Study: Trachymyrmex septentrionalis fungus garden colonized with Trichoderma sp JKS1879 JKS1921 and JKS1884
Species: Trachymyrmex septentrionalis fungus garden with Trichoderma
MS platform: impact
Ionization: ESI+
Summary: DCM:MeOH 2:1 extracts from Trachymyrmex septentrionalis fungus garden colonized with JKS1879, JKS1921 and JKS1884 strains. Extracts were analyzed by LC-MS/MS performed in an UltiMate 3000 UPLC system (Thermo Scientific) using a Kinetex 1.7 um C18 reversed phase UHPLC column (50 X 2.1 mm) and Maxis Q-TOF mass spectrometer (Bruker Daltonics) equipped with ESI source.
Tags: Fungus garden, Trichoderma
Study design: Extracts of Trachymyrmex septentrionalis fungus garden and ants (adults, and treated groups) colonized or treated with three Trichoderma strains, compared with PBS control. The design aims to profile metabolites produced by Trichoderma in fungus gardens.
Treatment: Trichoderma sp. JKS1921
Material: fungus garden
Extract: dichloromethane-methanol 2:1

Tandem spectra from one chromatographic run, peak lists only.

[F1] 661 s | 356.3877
mass/charge,Relative
282.315,0.12
283.321,0.03
300.325,1.00
301.329,0.18
354.409,0.28

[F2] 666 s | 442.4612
mass/charge,Relative
142.158,0.06
203.027,0.07
282.309,0.17
283.314,0.07
300.326,0.21
324.359,0.07
338.328,0.06
338.379,0.71
339.379,0.15
340.392,1.00
341.184,0.06
341.401,0.29
352.393,0.11
356.392,0.43
357.399,0.19
394.448,0.06
424.382,0.05
424.452,0.27

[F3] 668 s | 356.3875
mass/charge,Relative
300.327,0.48
301.329,0.08
310.346,0.07
354.407,1.00

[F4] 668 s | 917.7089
mass/charge,Relative
265.141,0.16
337.231,0.12
377.164,0.16
377.262,0.13
405.217,0.24
449.296,0.19
461.357,0.16
465.285,0.13
477.359,0.11
489.348,0.14
491.331,0.12
501.347,0.17
501.372,0.16
503.331,0.16
517.352,0.14
533.385,0.13
560.362,0.32
561.372,0.15
575.414,0.12
577.356,0.15
643.455,0.34
644.455,0.14
645.478,0.21
661.459,1.00
662.467,0.45
673.464,0.18
714.569,0.13
742.600,0.19
787.573,0.48
788.573,0.14
789.568,0.12
797.586,0.22
798.586,0.12
815.597,0.69
816.600,0.29
917.699,0.89

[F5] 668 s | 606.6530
mass/charge,Relative
98.107,0.02
139.155,0.02
147.121,0.02
195.102,0.02
200.001,0.02
206.043,0.02
256.275,0.02
266.281,0.03
267.263,0.05
282.321,0.03
284.324,0.03
296.332,0.10
298.307,0.03
298.349,0.02
323.325,0.02
324.327,0.03
336.365,0.02
338.383,0.03
340.394,0.05
341.402,0.02
352.346,0.06
352.379,0.04
353.404,0.02
354.379,0.03
356.379,0.03
590.646,0.07
591.657,0.03
603.385,0.02
604.640,0.06
604.674,0.06
606.654,1.00

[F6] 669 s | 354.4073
mass/charge,Relative
160.890,0.01
182.092,0.01
268.309,0.01
279.089,0.01
282.312,0.03
286.317,0.01
300.325,0.11
310.346,0.03
354.407,1.00

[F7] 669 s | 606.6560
mass/charge,Relative
120.976,0.04
267.270,0.07
275.155,0.03
285.186,0.02
285.330,0.03
294.288,0.02
295.262,0.02
296.333,0.13
297.339,0.02
301.268,0.02
323.330,0.06
324.348,0.03
341.396,0.04
352.386,0.06
356.366,0.03
590.638,0.04
591.654,0.02
604.676,0.07
606.656,1.00

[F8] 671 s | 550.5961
mass/charge,Relative
135.114,0.03
211.207,0.05
243.286,0.03
267.268,0.12
268.268,0.04
270.238,0.03
271.323,0.03
272.295,0.04
273.304,0.03
284.331,0.12
296.328,0.18
298.304,0.05
300.328,0.08
310.340,0.03
338.374,0.03
356.349,0.05
356.388,0.25
462.497,0.03
464.494,0.03
490.553,0.03
532.572,0.04
534.579,0.08
548.569,0.05
548.609,0.11
550.603,1.00

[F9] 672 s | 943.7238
mass/charge,Relative
181.050,0.17
253.069,0.25
309.129,0.12
335.218,0.22
377.264,0.14
429.256,0.12
433.252,0.20
449.280,0.18
461.360,0.42
463.309,0.11
465.290,0.17
505.282,0.16
505.356,0.11
533.378,0.11
549.371,0.18
558.388,0.11
601.407,0.20
618.396,0.11
629.472,0.17
641.453,0.13
683.470,0.12
684.492,0.24
687.465,0.13
701.492,0.38
702.498,0.17
742.615,0.16
753.576,0.14
771.574,0.16
809.649,0.14
855.634,1.00
856.639,0.57
857.651,0.17
907.709,0.12
925.733,0.16
926.726,0.12
943.719,0.41

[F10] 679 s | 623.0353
mass/charge,Relative
121.045,0.10
148.127,0.10
187.964,0.09
265.944,0.10
270.923,0.09
274.941,0.09
287.942,0.12
288.940,0.14
289.938,0.15
290.911,0.10
300.285,0.09
309.961,0.17
311.945,0.14
331.945,0.17
333.953,0.14
351.968,0.10
365.234,0.17
370.360,0.09
393.973,0.32
413.985,0.20
415.968,0.14
455.976,0.13
457.992,0.09
460.780,0.09
475.985,0.13
476.999,0.14
477.987,0.31
493.993,0.15
538.014,0.09
539.911,0.09
540.011,0.75
558.019,0.28
620.710,0.28
621.424,0.20
621.475,0.09
623.035,1.00

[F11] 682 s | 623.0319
mass/charge,Relative
95.094,0.07
102.001,0.08
186.963,0.07
190.981,0.08
206.962,0.09
238.142,0.07
246.920,0.07
247.936,0.10
261.949,0.08
269.938,0.12
282.277,0.16
282.305,0.08
289.945,0.28
290.949,0.15
291.949,0.12
300.285,0.10
308.338,0.08
309.954,0.10
322.351,0.09
329.960,0.10
331.951,0.09
351.961,0.10
373.971,0.08
392.977,0.09
393.970,0.35
413.979,0.18
415.969,0.21
475.996,0.30
477.990,0.30
497.982,0.11
540.006,0.99
558.017,0.41
620.435,0.13
620.708,1.00
621.440,0.10
623.027,0.84

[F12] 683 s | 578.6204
mass/charge,Relative
270.314,0.28
282.338,0.27
284.327,0.35
295.297,0.27
296.327,0.62
300.324,1.00
326.377,0.44
328.357,0.28
338.380,0.32
340.404,0.35
384.418,0.30
405.229,0.23
575.404,0.64
576.637,0.85

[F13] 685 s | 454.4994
mass/charge,Relative
109.107,0.06
156.183,0.08
161.012,0.04
183.173,0.05
193.128,0.05
200.240,0.10
207.088,0.07
256.306,0.05
268.307,0.05
282.319,0.20
283.325,0.07
284.330,0.31
285.344,0.05
298.318,0.07
300.329,0.23
328.365,0.05
340.391,0.07
341.384,0.06
352.391,0.06
356.385,0.06
366.400,0.07
373.950,0.04
452.521,1.00

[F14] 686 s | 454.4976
mass/charge,Relative
128.150,0.04
137.138,0.06
189.014,0.05
254.289,0.06
271.083,0.04
282.285,0.08
282.310,0.07
284.330,0.16
285.317,0.09
300.324,0.13
301.292,0.04
326.359,0.05
338.377,0.08
340.390,0.11
342.394,0.05
352.390,0.04
366.400,0.04
434.295,0.04
452.441,0.06
452.516,1.00
454.500,0.07

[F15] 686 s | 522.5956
mass/charge,Relative
124.089,0.05
267.264,0.05
268.300,0.11
270.314,0.03
282.311,0.04
286.307,0.04
296.330,0.07
300.319,0.05
310.350,0.05
328.355,0.12
349.223,0.03
352.343,0.04
352.408,0.05
354.378,0.03
356.394,0.04
370.379,0.03
436.483,0.04
520.574,0.11
522.592,1.00

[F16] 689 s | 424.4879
mass/charge,Relative
184.171,0.05
272.294,0.05
282.316,0.08
284.330,0.06
285.333,0.05
300.328,0.55
338.368,0.13
349.139,0.05
386.242,0.05
424.486,1.00

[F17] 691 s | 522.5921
mass/charge,Relative
100.081,0.02
200.241,0.02
228.266,0.02
239.236,0.02
265.231,0.02
267.259,0.03
268.302,0.04
270.315,0.05
271.324,0.02
272.295,0.04
282.317,0.04
284.331,0.06
286.311,0.04
296.332,0.06
300.328,0.04
301.323,0.02
323.331,0.03
328.362,0.07
329.360,0.02
338.372,0.02
356.383,0.08
357.390,0.06
480.523,0.02
506.564,0.04
512.238,0.02
520.577,0.03
522.593,1.00

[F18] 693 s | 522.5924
mass/charge,Relative
126.972,0.02
168.146,0.03
212.165,0.02
225.081,0.03
239.239,0.03
267.266,0.02
268.253,0.02
268.299,0.08
270.318,0.07
271.327,0.03
272.334,0.03
282.312,0.02
284.330,0.02
296.332,0.11
297.333,0.04
298.334,0.02
301.321,0.02
328.357,0.09
329.360,0.02
336.368,0.05
352.407,0.03
356.385,0.07
370.368,0.03
455.960,0.02
475.934,0.02
480.510,0.04
481.263,0.03
506.570,0.03
507.584,0.02
520.573,0.04
520.634,0.02
522.594,1.00

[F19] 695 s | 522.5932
mass/charge,Relative
115.087,0.03
125.099,0.03
147.132,0.04
167.053,0.03
184.206,0.02
203.963,0.02
239.236,0.04
254.281,0.03
255.263,0.03
267.240,0.03
268.297,0.18
269.309,0.02
270.272,0.04
270.315,0.06
271.298,0.04
281.305,0.04
282.323,0.04
284.329,0.06
296.327,0.07
297.329,0.03
300.322,0.04
328.352,0.09
329.323,0.03
352.384,0.04
356.390,0.07
357.385,0.03
370.365,0.04
384.425,0.03
442.804,0.02
504.515,0.02
506.562,0.05
507.560,0.02
520.585,0.05
520.712,0.02
522.593,1.00

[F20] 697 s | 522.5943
mass/charge,Relative
101.064,0.02
153.007,0.03
218.021,0.02
254.284,0.04
268.299,0.06
270.297,0.05
270.321,0.07
272.290,0.05
284.291,0.03
284.332,0.04
296.328,0.15
310.342,0.04
324.382,0.02
328.319,0.02
328.354,0.16
329.355,0.03
338.372,0.03
356.393,0.09
357.395,0.03
423.283,0.02
520.579,0.06
522.592,1.00

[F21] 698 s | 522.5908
mass/charge,Relative
97.106,0.03
124.092,0.02
169.161,0.03
181.125,0.02
183.178,0.02
200.232,0.02
210.079,0.02
239.060,0.02
239.236,0.04
254.297,0.02
256.295,0.03
267.270,0.05
268.266,0.02
268.300,0.07
270.288,0.02
270.316,0.06
271.321,0.03
273.247,0.02
282.312,0.06
284.355,0.02
296.328,0.07
298.305,0.03
299.320,0.02
310.343,0.03
312.355,0.02
328.354,0.05
337.308,0.02
340.388,0.02
354.363,0.03
356.383,0.04
370.396,0.03
469.518,0.02
478.825,0.02
519.467,0.02
520.576,0.09
522.595,1.00

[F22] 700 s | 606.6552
mass/charge,Relative
193.132,0.01
211.201,0.01
235.168,0.01
251.145,0.02
267.267,0.04
268.240,0.02
296.334,0.09
298.345,0.02
300.325,0.04
301.256,0.02
323.324,0.02
324.337,0.02
340.391,0.01
352.394,0.08
353.405,0.01
436.953,0.02
588.659,0.01
590.664,0.03
591.674,0.01
604.581,0.01
604.638,0.02
606.655,1.00

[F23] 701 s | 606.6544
mass/charge,Relative
95.099,0.02
97.106,0.02
109.104,0.02
267.269,0.06
268.271,0.03
268.305,0.02
282.319,0.02
284.303,0.02
284.329,0.05
291.200,0.02
295.297,0.02
296.332,0.08
297.341,0.03
298.316,0.02
323.328,0.06
324.973,0.02
338.382,0.03
340.382,0.02
351.245,0.01
352.396,0.06
355.418,0.01
356.367,0.02
370.370,0.02
508.568,0.02
590.654,0.02
591.668,0.02
604.675,0.04
606.656,1.00

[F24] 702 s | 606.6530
mass/charge,Relative
99.122,0.02
197.086,0.01
267.269,0.05
282.313,0.02
284.334,0.02
295.304,0.02
296.279,0.01
296.335,0.10
298.308,0.02
308.142,0.01
323.253,0.02
323.327,0.05
324.330,0.01
336.322,0.02
340.340,0.02
340.390,0.05
352.391,0.08
354.366,0.03
355.387,0.01
356.394,0.02
408.470,0.02
590.648,0.04
591.613,0.02
599.555,0.01
604.439,0.02
604.652,0.06
606.652,1.00

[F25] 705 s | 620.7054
mass/charge,Relative
118.013,0.03
233.126,0.03
245.931,0.05
263.939,0.03
270.001,0.03
284.320,0.03
287.022,0.03
288.928,0.04
289.940,0.03
291.944,0.06
296.348,0.05
308.954,0.03
311.939,0.03
333.946,0.05
340.385,0.06
365.223,0.04
393.968,0.03
396.948,0.03
408.423,0.03
413.977,0.08
415.958,0.03
455.947,0.04
455.979,0.06
457.987,0.04
475.992,0.09
477.991,0.10
478.970,0.03
537.604,0.03
540.001,0.45
541.007,0.12
558.005,0.11
617.373,0.03
617.463,0.03
618.624,0.04
618.690,0.06
620.705,1.00

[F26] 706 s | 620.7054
mass/charge,Relative
125.097,0.03
137.119,0.03
168.010,0.03
177.094,0.03
187.106,0.03
204.972,0.03
206.956,0.03
208.207,0.03
209.181,0.04
243.906,0.03
269.939,0.03
270.317,0.05
287.948,0.03
300.290,0.04
310.017,0.03
310.304,0.05
331.949,0.07
374.984,0.03
391.966,0.04
393.970,0.10
413.979,0.08
415.958,0.04
433.277,0.04
455.982,0.11
457.983,0.05
475.992,0.08
477.984,0.14
496.016,0.05
540.008,0.26
541.006,0.04
542.011,0.03
558.025,0.13
559.007,0.03
604.647,0.04
618.681,0.07
620.705,1.00

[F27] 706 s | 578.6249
mass/charge,Relative
102.122,0.13
239.239,0.28
255.282,0.14
256.301,0.21
267.272,0.12
268.297,0.33
269.143,0.13
269.271,0.16
270.315,1.00
271.280,0.13
281.307,0.14
282.318,0.16
284.254,0.13
284.324,0.14
285.335,0.12
296.334,0.40
300.323,0.53
301.337,0.26
319.118,0.13
324.336,0.12
324.367,0.15
326.379,0.55
338.385,0.13
340.395,0.14
352.379,0.21
356.358,0.12
410.481,0.12
560.599,0.23
562.616,0.21
576.629,0.77

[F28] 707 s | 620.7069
mass/charge,Relative
117.059,0.03
125.997,0.03
168.003,0.05
243.936,0.04
264.933,0.04
269.952,0.04
274.934,0.04
287.953,0.09
290.007,0.03
291.942,0.06
300.295,0.04
300.320,0.04
329.962,0.05
331.950,0.06
332.930,0.05
340.402,0.05
352.360,0.04
352.959,0.04
353.956,0.04
393.970,0.07
413.970,0.06
415.968,0.04
455.997,0.13
476.006,0.06
477.994,0.11
495.987,0.04
540.006,0.24
541.033,0.03
558.027,0.07
559.042,0.05
602.033,0.05
603.650,0.03
604.672,0.03
618.619,0.03
618.671,0.12
620.705,1.00

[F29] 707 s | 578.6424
mass/charge,Relative
97.108,0.22
128.073,0.15
141.095,0.18
141.136,0.20
193.195,0.15
224.153,0.16
252.279,0.13
267.282,0.17
268.271,0.16
268.304,0.29
270.307,0.15
275.016,0.13
282.319,0.30
284.329,0.20
285.332,0.22
295.309,0.13
296.335,0.31
297.334,0.23
298.181,0.13
300.324,1.00
301.330,0.42
308.335,0.16
313.366,0.16
323.326,0.21
324.373,0.18
325.367,0.22
326.373,0.38
340.355,0.13
352.396,0.15
353.396,0.28
354.379,0.13
366.275,0.14
426.476,0.15
536.577,0.22
576.646,0.56

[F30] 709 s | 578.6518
mass/charge,Relative
197.227,0.17
243.283,0.16
256.294,0.20
267.264,0.38
268.300,0.43
270.299,0.18
271.317,0.29
282.306,0.33
284.335,0.24
296.321,0.30
300.324,1.00
324.338,0.24
324.365,0.34
326.379,0.35
327.236,0.23
338.373,0.25
352.403,0.17
534.472,0.18
562.600,0.28
576.404,0.23
576.642,0.22

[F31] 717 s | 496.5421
mass/charge,Relative
104.045,0.04
187.232,0.04
195.084,0.04
240.272,0.05
282.314,0.05
284.329,0.05
300.325,1.00
301.324,0.30
324.324,0.09
336.386,0.05
342.313,0.04
343.352,0.05
352.357,0.05
426.471,0.04
494.565,0.34

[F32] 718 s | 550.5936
mass/charge,Relative
95.094,0.03
112.105,0.03
149.134,0.05
169.157,0.03
193.131,0.03
240.271,0.03
267.267,0.07
268.270,0.04
272.295,0.06
282.319,0.03
284.338,0.05
296.295,0.14
296.328,0.34
297.304,0.03
297.333,0.06
298.275,0.03
298.311,0.05
299.313,0.08
300.294,0.04
310.343,0.03
314.272,0.03
314.305,0.06
338.374,0.04
340.401,0.07
352.356,0.03
352.400,0.04
356.386,0.09
430.238,0.03
511.275,0.03
530.554,0.03
534.576,0.04
534.618,0.05
535.580,0.03
548.566,0.04
550.601,1.00

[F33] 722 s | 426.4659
mass/charge,Relative
254.281,0.04
272.294,1.00
273.296,0.26
282.311,0.05
284.330,0.04
300.325,0.28
301.334,0.06
338.376,0.55
339.381,0.13
340.381,0.05
356.385,0.31
357.387,0.09
424.485,0.43
426.467,0.13

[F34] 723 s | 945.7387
mass/charge,Relative
137.084,0.04
207.098,0.07
239.239,0.07
319.227,0.08
377.201,0.04
429.229,0.07
501.358,0.23
502.364,0.07
517.364,0.05
559.355,0.08
561.378,0.04
573.372,0.07
631.505,0.04
644.443,0.07
655.437,0.05
656.452,0.06
661.465,0.07
671.480,0.05
673.468,0.24
674.467,0.15
684.445,0.05
685.462,0.96
686.470,0.26
687.478,0.10
701.457,0.22
702.455,0.12
797.589,0.37
797.641,0.09
798.605,0.25
799.617,0.05
815.599,1.00
816.598,0.51
817.602,0.23
818.618,0.06
927.719,0.08
945.739,0.74

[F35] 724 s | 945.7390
mass/charge,Relative
207.098,0.07
319.226,0.08
429.224,0.12
447.349,0.05
449.302,0.05
501.238,0.06
501.352,0.14
502.350,0.07
517.361,0.05
559.371,0.07
573.364,0.05
613.474,0.07
615.420,0.06
616.413,0.05
631.497,0.05
632.474,0.06
643.468,0.06
655.459,0.05
673.482,0.14
674.459,0.09
684.467,0.06
685.467,1.00
686.469,0.52
687.470,0.13
701.465,0.23
702.458,0.09
782.573,0.05
783.600,0.05
797.595,0.45
798.600,0.18
815.525,0.07
815.600,0.97
816.511,0.06
816.608,0.58
817.616,0.22
945.743,0.73

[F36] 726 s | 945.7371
mass/charge,Relative
207.100,0.04
223.086,0.05
313.274,0.04
319.225,0.05
337.230,0.04
501.349,0.15
517.355,0.04
559.358,0.06
615.421,0.08
616.418,0.05
629.456,0.04
631.489,0.05
647.464,0.04
655.455,0.08
660.476,0.04
661.456,0.04
662.450,0.04
673.459,0.14
674.460,0.04
685.393,0.04
685.462,0.88
686.282,0.04
686.468,0.40
687.486,0.10
701.457,0.28
702.455,0.06
797.592,0.32
798.586,0.07
799.583,0.13
815.419,0.04
815.497,0.04
815.602,1.00
816.607,0.52
817.603,0.19
927.744,0.05
945.740,0.61

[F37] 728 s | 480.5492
mass/charge,Relative
123.121,0.01
126.130,0.01
133.095,0.01
170.195,0.01
214.064,0.01
228.262,0.01
247.046,0.01
256.298,0.01
283.289,0.01
284.328,0.03
300.095,0.01
310.284,0.01
310.361,0.01
312.315,0.01
312.365,0.01
328.357,0.21
329.321,0.01
329.365,0.01
338.382,0.03
339.299,0.01
340.389,0.02
354.379,0.01
356.393,0.04
357.394,0.01
362.246,0.01
394.444,0.01
421.225,0.01
448.428,0.01
478.533,0.02
480.548,1.00

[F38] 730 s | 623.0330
mass/charge,Relative
288.936,0.04
289.944,0.05
291.935,0.04
329.959,0.04
331.953,0.10
333.943,0.04
351.961,0.09
352.944,0.05
353.954,0.04
354.945,0.04
371.964,0.04
373.965,0.05
393.970,0.27
395.965,0.10
411.984,0.04
413.976,0.12
414.958,0.05
415.972,0.13
455.989,0.19
457.987,0.07
475.990,0.21
477.988,0.33
494.007,0.04
540.007,0.94
541.008,0.08
558.018,0.34
559.023,0.03
620.705,0.27
621.425,0.06
623.033,1.00

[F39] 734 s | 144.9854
mass/charge,Relative
95.068,0.05
103.058,0.06
103.961,0.17
105.051,0.04
121.970,1.00
122.972,0.05
123.951,0.06
123.970,0.26
131.961,0.07
144.985,0.07

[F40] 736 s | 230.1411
mass/charge,Relative
107.066,0.31
108.070,0.05
124.091,0.42
125.091,0.03
131.068,0.03
147.096,0.03
148.089,0.53
149.086,0.17
164.118,0.02
172.092,0.12
173.087,0.02
187.101,0.02
188.121,0.02
189.088,0.02
189.116,0.22
190.103,0.02
213.116,0.04
214.117,0.02
228.115,0.02
230.141,1.00
